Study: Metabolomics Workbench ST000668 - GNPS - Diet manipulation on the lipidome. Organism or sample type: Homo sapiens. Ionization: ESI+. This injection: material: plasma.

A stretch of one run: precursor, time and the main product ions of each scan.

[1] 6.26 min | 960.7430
ProductMz = 184.073; 770.570; 806.567; 807.611; 889.686; 907.699; 925.705; 960.744
norm. int. = 30; 1; 100; 1; 3; 6; 2; 16

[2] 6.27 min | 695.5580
ProductMz = 59.063; 133.104; 135.083; 147.117; 161.131; 171.098; 175.101; 184.072; 191.100; 203.179; 255.207; 256.221; 275.208; 292.193; 293.205; 295.228; 327.209; 340.297; 367.328; 369.342; 369.353; 370.352; 383.328; 384.328; 385.344; 393.396; 401.335; 555.447; 580.536; 642.533; 660.540; 677.501; 677.523; 677.554; 693.345; 695.556
norm. int. = 16; 2; 3; 3; 2; 3; 1; 5; 1; 1; 1; 3; 1; 2; 7; 2; 2; 2; 10; 3; 3; 3; 11; 4; 10; 3; 3; 2; 37; 1; 6; 3; 6; 5; 1; 100

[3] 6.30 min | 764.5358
ProductMz = 184.072; 253.251; 327.289; 340.283; 369.349; 556.504; 579.532; 623.499; 680.495; 706.535; 706.588; 739.570; 747.574; 764.546
norm. int. = 8; 1; 1; 1; 1; 12; 95; 15; 21; 4; 1; 75; 1; 100

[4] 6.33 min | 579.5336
ProductMz = 57.072; 253.251; 257.229; 287.272; 365.318; 367.335; 369.348; 381.116; 382.346; 556.435; 579.532
norm. int. = 1; 2; 1; 1; 1; 1; 15; 1; 47; 10; 100

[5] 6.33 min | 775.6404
ProductMz = 184.072; 253.253; 369.348; 382.346; 556.434; 579.435; 579.531; 717.586; 757.553; 758.565; 775.630
norm. int. = 20; 1; 5; 17; 4; 1; 100; 28; 5; 3; 13

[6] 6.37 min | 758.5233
ProductMz = 86.097; 124.999; 184.072; 184.850; 184.862; 184.958; 185.064; 185.166; 186.239; 186.866; 478.326; 496.337; 502.326; 575.500; 755.599; 756.139
norm. int. = 4; 9; 100; 4; 6; 9; 9; 7; 3; 3; 2; 9; 4; 4; 3; 28

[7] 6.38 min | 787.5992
ProductMz = 124.999; 184.073; 184.958; 185.074; 369.348; 370.356; 496.337; 502.325; 575.498; 758.565; 782.568; 787.594
norm. int. = 4; 100; 1; 2; 2; 2; 3; 2; 2; 45; 1; 28

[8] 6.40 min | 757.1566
ProductMz = 125.000; 184.073; 185.076; 186.078; 187.080; 355.247; 355.267; 439.378; 467.369; 628.516; 702.580; 718.244; 720.476; 720.557
norm. int. = 2; 76; 11; 7; 1; 3; 1; 7; 7; 9; 1; 1; 1; 100

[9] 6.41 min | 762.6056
ProductMz = 184.073; 185.076; 186.077; 187.080; 369.352; 760.135; 760.572
norm. int. = 100; 40; 36; 7; 3; 2; 13

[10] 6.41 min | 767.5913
ProductMz = 184.073; 185.076; 186.077; 758.569; 759.573; 760.574; 761.577; 762.581
norm. int. = 29; 3; 1; 100; 93; 7; 8; 37

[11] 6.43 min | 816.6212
ProductMz = 184.073; 758.570; 782.569; 784.583; 798.638; 816.620
norm. int. = 59; 97; 100; 2; 2; 21

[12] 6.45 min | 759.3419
ProductMz = 86.097; 125.000; 184.072; 184.850; 184.862; 184.959; 185.075; 185.972; 186.126; 496.338; 497.341; 503.331; 576.503; 756.553; 757.140
norm. int. = 4; 8; 100; 3; 4; 7; 30; 1; 2; 3; 3; 1; 2; 2; 17
